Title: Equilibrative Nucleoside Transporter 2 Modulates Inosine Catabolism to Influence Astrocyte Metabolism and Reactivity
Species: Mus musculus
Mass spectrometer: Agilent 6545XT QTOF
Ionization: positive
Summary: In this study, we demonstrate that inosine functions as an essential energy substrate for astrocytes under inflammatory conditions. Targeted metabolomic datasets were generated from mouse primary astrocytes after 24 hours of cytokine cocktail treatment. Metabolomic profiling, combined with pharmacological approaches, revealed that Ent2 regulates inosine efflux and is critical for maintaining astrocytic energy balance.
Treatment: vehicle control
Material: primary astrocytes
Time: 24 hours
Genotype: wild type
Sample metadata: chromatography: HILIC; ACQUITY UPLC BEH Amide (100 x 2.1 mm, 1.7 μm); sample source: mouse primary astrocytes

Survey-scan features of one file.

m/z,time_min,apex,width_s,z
199.036,4.14,8.0e2,6,-
314.786,4.14,3.3e2,3,-
794.294,4.14,6.6e2,2,-
252.904,4.14,5.7e2,6,-
71.073,4.14,3.7e2,4,-
98.984,4.15,1.4e3,6,-
322.061,4.15,1.0e3,6,-
283.109,4.15,7.0e2,4,-
384.065,4.15,5.7e2,6,-
240.099,4.15,5.1e2,4,-
361.087,4.15,4.8e2,6,-
523.198,4.15,4.8e2,2,-
306.088,4.15,4.4e2,2,-
80.974,4.15,4.3e2,4,-
386.119,4.15,3.5e2,4,-
82.914,4.15,2.6e2,3,-
404.130,4.16,8.7e2,5,-
399.042,4.16,5.3e2,6,-
321.066,4.16,3.6e2,3,-
426.111,4.17,4.3e2,4,-
441.090,4.17,3.3e2,3,-
370.244,4.18,2.8e2,4,-
228.927,4.21,5.8e2,3,-
244.901,4.21,5.4e2,3,-
269.233,4.21,4.5e2,11,-
200.912,4.21,4.4e2,3,-
55.054,4.21,3.6e2,9,-
276.191,4.22,8.3e2,5,-
102.091,4.22,3.4e2,4,-
261.174,4.22,3.3e2,7,-
100.075,4.23,4.0e2,4,-
560.089,4.24,5.9e2,5,-
125.071,4.24,2.9e2,3,-
159.168,4.24,2.4e2,2,-
124.087,4.27,5.5e2,35,-
238.044,4.27,3.4e2,2,-
128.126,4.28,6.1e2,69,-
195.003,4.29,6.4e2,5,-
276.000,4.29,6.2e2,5,-
291.974,4.29,5.9e2,6,-
99.099,4.29,4.4e2,64,-
556.216,4.29,3.4e2,3,-
95.060,4.30,4.3e2,10,-
298.813,4.33,1.1e3,28,-
354.778,4.33,8.6e2,15,-
204.226,4.33,3.8e2,20,-
422.749,4.33,3.5e2,10,-
356.777,4.33,3.2e2,11,-
186.197,4.34,2.7e2,6,-
405.208,4.35,7.7e2,6,-
370.752,4.35,3.5e2,13,-
588.188,4.36,5.5e2,4,-
142.142,4.36,5.0e2,73,-
438.721,4.36,2.8e2,7,-
113.115,4.37,6.2e2,64,-
476.715,4.37,3.4e2,10,-
55.054,4.37,2.9e2,4,-
436.724,4.38,7.2e2,16,-
314.786,4.38,5.1e2,15,-
460.743,4.38,3.1e2,7,-
300.811,4.39,3.2e2,6,-
147.169,4.41,2.9e2,6,-
381.078,4.42,1.0e3,5,-
138.066,4.42,3.6e2,13,-
99.044,4.42,2.6e2,4,-
165.054,4.43,3.3e2,14,-
483.036,4.47,6.6e2,3,-
70.066,4.47,3.9e2,8,-
437.301,4.47,3.4e2,14,-
290.133,4.47,3.4e2,2,-
499.009,4.48,8.6e2,3,-
348.067,4.48,5.8e2,3,-
219.025,4.48,5.7e2,2,-
392.058,4.48,4.5e2,3,-
520.991,4.48,4.4e2,2,-
463.316,4.49,3.3e2,8,-
149.024,4.49,3.1e2,5,-
262.128,4.49,1.1e3,4,-
496.994,4.49,6.8e2,4,-
481.021,4.49,6.6e2,3,-
81.070,4.49,3.3e2,8,-
200.094,4.49,3.0e2,5,-
130.159,4.49,2.6e2,3,-
258.181,4.50,9.4e2,7,-
518.976,4.50,3.6e2,3,-
534.950,4.50,2.9e2,2,-
241.129,4.52,8.7e2,5,-
215.138,4.52,4.8e2,5,-
113.023,4.52,3.9e2,2,-
429.239,4.52,3.2e2,7,-
57.034,4.52,3.2e2,3,-
296.115,4.53,9.2e2,4,-
229.979,4.53,8.3e2,4,-
430.962,4.53,7.1e2,3,-
468.918,4.53,6.8e2,3,-
446.935,4.53,5.6e2,3,-
452.943,4.53,5.5e2,2,-
207.997,4.53,5.4e2,3,-
263.925,4.53,3.8e2,3,-
414.987,4.53,3.7e2,2,-
247.952,4.53,3.4e2,3,-
223.972,4.54,1.5e3,3,-
301.920,4.54,3.6e2,3,-
129.102,4.55,9.8e2,8,-
112.099,4.57,3.5e2,5,-
178.873,4.58,1.2e3,5,-
298.813,4.58,6.4e2,4,-
354.778,4.58,5.8e2,3,-
420.750,4.58,3.6e2,2,-
282.838,4.58,6.1e2,2,-
338.805,4.58,5.6e2,3,-
81.913,4.58,4.7e2,96,-
162.899,4.58,4.5e2,5,-
404.776,4.58,2.6e2,2,-
152.070,4.62,2.6e2,3,-
125.107,4.63,1.0e3,75,-
347.084,4.63,7.2e2,4,-
440.886,4.63,5.5e2,2,-
402.929,4.63,5.0e2,3,-
88.039,4.63,5.0e2,3,-
215.964,4.63,8.1e2,4,-
74.024,4.63,6.0e2,3,-
386.955,4.63,4.7e2,2,-
249.910,4.63,4.4e2,3,-
125.071,4.63,3.2e2,8,-
209.955,4.64,8.3e2,3,-
167.107,4.67,2.9e2,5,-
95.060,4.68,5.8e2,21,-
245.113,4.68,5.7e2,3,-
70.065,4.68,4.8e2,37,-
463.316,4.68,3.2e2,3,-
99.044,4.68,2.6e2,2,-
116.071,4.69,1.3e3,4,-
181.109,4.69,1.0e3,5,-
55.054,4.69,5.1e2,19,-
111.079,4.69,3.7e2,15,-
210.086,4.70,7.3e2,5,-
162.076,4.70,4.7e2,2,-
198.086,4.70,4.4e2,3,-
130.159,4.70,2.6e2,6,-
83.060,4.71,1.0e3,73,-
123.055,4.71,3.1e2,5,-
157.169,4.71,3.0e2,10,-
100.076,4.73,3.1e2,8,-
266.864,4.75,2.6e2,3,-
115.076,4.75,2.5e2,5,-
156.102,4.76,1.1e3,5,-
125.071,4.76,3.7e2,23,-
198.196,4.77,1.4e3,66,-
144.927,4.77,9.3e2,25,-
354.778,4.77,5.8e2,23,-
172.181,4.78,7.2e2,65,-
249.108,4.78,6.9e2,3,-
420.750,4.78,5.8e2,22,-
120.065,4.78,5.3e2,2,-
130.050,4.78,3.1e2,4,-
109.064,4.78,3.0e2,7,-
204.225,4.80,4.5e2,40,-
308.090,4.82,8.6e2,3,-
346.046,4.83,7.6e2,3,-
330.072,4.83,3.9e2,2,-
314.786,4.83,3.7e2,8,-
100.112,4.83,8.7e2,5,-
91.054,4.83,4.0e2,14,-
129.102,4.83,3.4e2,4,-
143.154,4.84,5.0e2,64,-
79.054,4.84,3.3e2,11,-
196.856,4.85,5.7e2,3,-
82.914,4.85,4.7e2,69,-
165.054,4.85,4.0e2,33,-
153.138,4.86,3.9e2,59,-
180.882,4.86,3.5e2,2,-
198.089,4.86,3.4e2,4,-
95.060,4.86,3.2e2,4,-
109.076,4.87,4.3e2,36,-
121.064,4.87,3.4e2,6,-
338.805,4.88,5.9e2,23,-
282.838,4.89,5.9e2,24,-
121.101,4.89,2.9e2,3,-
298.813,4.91,7.8e2,23,-
322.831,4.92,3.8e2,20,-
186.197,4.92,2.9e2,3,-
202.179,4.93,5.3e2,90,-
471.102,4.93,7.4e2,3,-
404.776,4.94,4.7e2,23,-
436.724,4.94,4.2e2,21,-
59.060,4.95,4.0e2,8,-
129.102,4.96,3.5e2,14,-
213.207,4.96,2.6e2,3,-
110.096,4.97,8.5e2,64,-
103.955,4.97,6.9e2,19,-
162.899,4.98,5.4e2,25,-
314.786,4.98,3.1e2,8,-
82.065,4.99,7.7e2,74,-
246.181,4.99,3.7e2,3,-
468.093,5.00,8.5e2,3,-
423.980,5.00,4.3e2,3,-
152.070,5.00,3.0e2,5,-
426.046,5.01,1.0e3,3,-
386.024,5.01,7.3e2,3,-
408.007,5.01,5.4e2,3,-
130.159,5.01,3.9e2,26,-
445.963,5.01,3.6e2,2,-
169.085,5.01,3.5e2,10,-
266.864,5.01,3.3e2,12,-
119.035,5.02,5.3e2,3,-
370.051,5.02,5.1e2,3,-
515.154,5.03,4.7e2,2,-
75.091,5.03,3.0e2,3,-
261.174,5.05,7.7e2,19,-
86.060,5.08,6.3e2,31,-
77.038,5.08,4.6e2,54,-
668.024,5.08,1.2e3,3,-
683.997,5.08,9.4e2,4,-
138.066,5.08,7.2e2,46,-
93.070,5.08,6.9e2,57,-
322.258,5.08,6.1e2,27,-
144.065,5.08,4.1e2,2,-
463.317,5.08,4.0e2,37,-
705.980,5.08,4.0e2,2,-
630.068,5.09,1.3e3,4,-
96.080,5.09,7.2e2,68,-
138.055,5.09,6.4e2,3,-
81.070,5.09,5.9e2,49,-
186.075,5.10,7.0e2,4,-
99.044,5.10,5.5e2,41,-
84.045,5.10,4.9e2,24,-
156.076,5.10,3.1e2,4,-
123.055,5.11,8.2e2,6,-
258.110,5.11,7.9e2,4,-
333.195,5.11,5.9e2,5,-
167.107,5.11,5.1e2,56,-
122.081,5.11,4.4e2,25,-
446.134,5.11,3.3e2,4,-
127.074,5.11,3.1e2,4,-
402.097,5.11,3.0e2,2,-
153.091,5.11,3.0e2,2,-
212.841,5.12,8.4e2,4,-
196.868,5.12,6.5e2,3,-
78.984,5.12,4.4e2,26,-
686.096,5.12,3.6e2,3,-
702.069,5.13,5.4e2,3,-
429.239,5.13,4.5e2,25,-
320.217,5.13,4.2e2,8,-
125.071,5.13,3.4e2,11,-
139.075,5.13,3.2e2,7,-
465.331,5.13,3.1e2,5,-
437.302,5.13,4.2e2,42,-
109.076,5.13,3.6e2,9,-
345.129,5.13,2.7e2,6,-
115.123,5.14,1.5e3,45,-
144.927,5.16,1.1e3,5,-
298.812,5.16,5.1e2,4,-
162.899,5.16,4.0e2,4,-
338.805,5.17,4.1e2,3,-
147.169,5.18,5.1e2,38,-
354.778,5.18,3.3e2,2,-
178.873,5.18,6.3e2,5,-
282.838,5.19,5.4e2,4,-
94.929,5.19,4.1e2,5,-
322.830,5.19,2.9e2,2,-
58.065,5.20,9.6e2,48,-
159.168,5.20,5.8e2,42,-
101.060,5.21,4.6e2,20,-
325.042,5.22,6.5e2,2,-
446.134,5.23,6.2e2,5,-
104.071,5.23,3.5e2,5,-
127.075,5.23,2.4e2,3,-
109.064,5.23,3.9e2,9,-
234.024,5.24,1.3e3,3,-
194.033,5.24,1.1e3,2,-
700.148,5.24,9.5e2,2,-
184.073,5.24,7.6e2,3,-
98.000,5.24,7.4e2,2,-
490.224,5.24,6.4e2,2,-
87.055,5.24,5.7e2,2,-
348.070,5.24,4.4e2,3,-
672.068,5.25,7.9e2,2,-
253.970,5.25,3.6e2,3,-
182.081,5.25,3.5e2,2,-
564.081,5.26,1.4e3,3,-
548.107,5.26,6.6e2,2,-
269.944,5.26,6.1e2,3,-
465.229,5.26,3.4e2,2,-
129.102,5.26,3.2e2,11,-
102.055,5.26,3.1e2,6,-
345.130,5.26,2.9e2,4,-
483.016,5.26,2.8e2,2,-
375.097,5.27,1.1e3,10,-
103.086,5.27,3.9e2,7,-
196.877,5.28,6.1e2,5,-
212.851,5.28,4.4e2,4,-
178.873,5.29,4.5e2,5,-
94.930,5.29,3.9e2,2,-
204.226,5.29,3.4e2,5,-
121.101,5.29,3.3e2,9,-
298.813,5.29,3.3e2,5,-
55.054,5.30,4.8e2,31,-
91.054,5.30,4.7e2,21,-
139.075,5.30,3.0e2,5,-
153.138,5.30,3.0e2,6,-
172.181,5.31,5.3e2,6,-
362.014,5.32,6.6e2,3,-
115.075,5.32,4.6e2,27,-
109.101,5.32,4.5e2,34,-
112.051,5.33,1.3e3,4,-
447.066,5.33,1.1e3,3,-
298.096,5.33,9.0e2,6,-
346.040,5.33,6.3e2,3,-
143.154,5.33,3.8e2,6,-
371.035,5.33,1.1e3,4,-
349.053,5.33,9.3e2,3,-
424.964,5.33,7.8e2,4,-
446.947,5.33,5.6e2,3,-
405.008,5.33,4.8e2,4,-
345.129,5.33,2.9e2,3,-
408.991,5.34,1.1e3,4,-
462.920,5.34,3.0e2,2,-
99.081,5.35,9.6e2,48,-
144.927,5.35,5.3e2,6,-
130.159,5.35,4.1e2,9,-
399.346,5.35,3.0e2,4,-
113.060,5.36,4.9e2,32,-
70.066,5.36,3.9e2,6,-
111.080,5.36,3.9e2,12,-
128.126,5.36,3.6e2,5,-
228.225,5.37,1.3e3,72,-
203.149,5.38,1.1e3,3,-
59.060,5.38,5.9e2,9,-
124.076,5.38,3.7e2,2,-
125.071,5.38,3.1e2,3,-
127.074,5.38,2.9e2,4,-
196.877,5.38,9.4e2,2,-
116.106,5.38,7.5e2,37,-
201.102,5.38,4.9e2,43,-
152.070,5.38,2.7e2,5,-
310.828,5.39,6.0e2,2,-
278.880,5.39,5.7e2,2,-
174.896,5.40,1.4e3,8,-
294.853,5.40,9.0e2,3,-
158.921,5.41,8.8e2,8,-
149.024,5.41,6.9e2,21,-
256.899,5.41,3.7e2,3,-
454.815,5.42,5.0e2,6,-
280.963,5.43,5.9e2,7,-
416.859,5.43,5.8e2,5,-
136.939,5.43,4.2e2,4,-
80.974,5.43,3.4e2,3,-
400.899,5.44,4.4e2,6,-
450.017,5.47,1.0e3,3,-
348.070,5.47,5.6e2,3,-
302.923,5.48,3.7e2,5,-
142.947,5.51,3.9e2,9,-
203.149,5.53,3.2e2,9,-
77.038,5.53,4.3e2,13,-
251.982,5.53,3.9e2,18,-
424.064,5.55,4.5e2,2,-
342.982,5.55,3.3e2,3,-
283.045,5.56,1.5e3,3,-
305.026,5.56,1.2e3,4,-
78.984,5.56,4.2e2,10,-
532.185,5.56,3.6e2,3,-
164.008,5.57,1.4e3,5,-
217.938,5.58,9.7e2,7,-
120.965,5.58,5.7e2,13,-
115.076,5.58,5.0e2,14,-
130.050,5.58,3.9e2,8,-
201.963,5.58,1.2e3,7,-
111.080,5.58,5.6e2,7,-
185.990,5.59,4.0e2,6,-
125.071,5.59,3.8e2,4,-
223.976,5.61,8.3e2,19,-
81.070,5.61,5.0e2,13,-
152.057,5.61,4.7e2,2,-
201.102,5.62,5.0e2,11,-
109.101,5.62,4.7e2,12,-
121.064,5.62,2.7e2,12,-
182.081,5.63,3.8e2,10,-
132.076,5.63,3.4e2,4,-
136.931,5.63,2.8e2,2,-
79.054,5.63,3.7e2,9,-
142.947,5.63,3.6e2,6,-
139.075,5.63,3.3e2,8,-
278.879,5.64,4.7e2,6,-
109.064,5.64,4.4e2,10,-
165.054,5.64,3.5e2,12,-
158.921,5.65,5.3e2,7,-
364.587,5.65,5.3e2,2,-
169.085,5.65,4.3e2,12,-
91.054,5.65,4.1e2,8,-
399.346,5.65,3.9e2,13,-
427.095,5.66,7.7e2,3,-
766.121,5.66,7.0e2,2,-
750.147,5.66,5.7e2,2,-
113.060,5.66,4.8e2,14,-
138.066,5.66,4.5e2,12,-
153.090,5.66,2.8e2,7,-
414.811,5.66,2.5e2,3,-
294.853,5.67,6.6e2,6,-
84.045,5.67,5.8e2,12,-
